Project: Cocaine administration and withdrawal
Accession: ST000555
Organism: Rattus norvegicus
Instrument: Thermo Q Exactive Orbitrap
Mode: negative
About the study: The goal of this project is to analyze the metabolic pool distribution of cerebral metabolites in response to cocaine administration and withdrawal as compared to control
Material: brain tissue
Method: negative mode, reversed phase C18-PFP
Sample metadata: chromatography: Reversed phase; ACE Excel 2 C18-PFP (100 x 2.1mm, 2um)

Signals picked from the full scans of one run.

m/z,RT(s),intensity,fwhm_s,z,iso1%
488.6,312,6.4e3,2,-,-
306.2,312,6.3e3,4,-,-
758.0,312,5.9e3,3,-,-
875.1,312,3.1e4,4,-,-
890.3,312,1.2e4,2,-,-
389.3,312,1.2e4,3,-,-
371.3,312,1.0e4,2,-,-
756.5,312,9.7e3,2,-,-
899.0,312,8.3e3,2,-,-
362.4,312,6.9e3,2,-,-
852.9,312,6.2e3,3,-,-
815.9,312,5.8e3,6,-,-
396.7,313,3.2e4,4,-,-
562.9,313,2.6e4,3,-,-
862.2,313,2.2e4,6,-,-
861.4,313,2.1e4,3,-,-
461.3,313,1.9e4,5,-,-
416.1,313,1.5e4,2,-,-
551.3,313,1.4e4,2,-,-
815.3,313,1.3e4,6,-,-
351.1,313,1.1e4,5,-,-
530.0,313,1.1e4,5,-,-
585.2,313,1.1e4,3,-,-
541.4,313,1.1e4,2,1,41
829.0,313,1.0e4,5,-,-
946.2,313,1.0e4,4,-,-
644.4,313,9.3e3,1,-,-
529.2,313,9.0e3,5,-,-
835.6,313,8.7e3,6,-,-
413.3,313,8.7e3,10,-,-
434.3,313,8.2e3,6,-,-
634.3,313,7.7e3,2,-,-
805.3,313,7.3e3,4,-,-
189.1,313,7.1e3,3,-,-
467.2,313,6.4e3,4,-,-
629.2,313,6.2e3,4,-,-
179.2,313,5.6e3,3,-,-
403.2,313,2.8e4,2,-,-
457.3,313,2.8e4,4,-,-
449.3,313,2.0e4,2,-,-
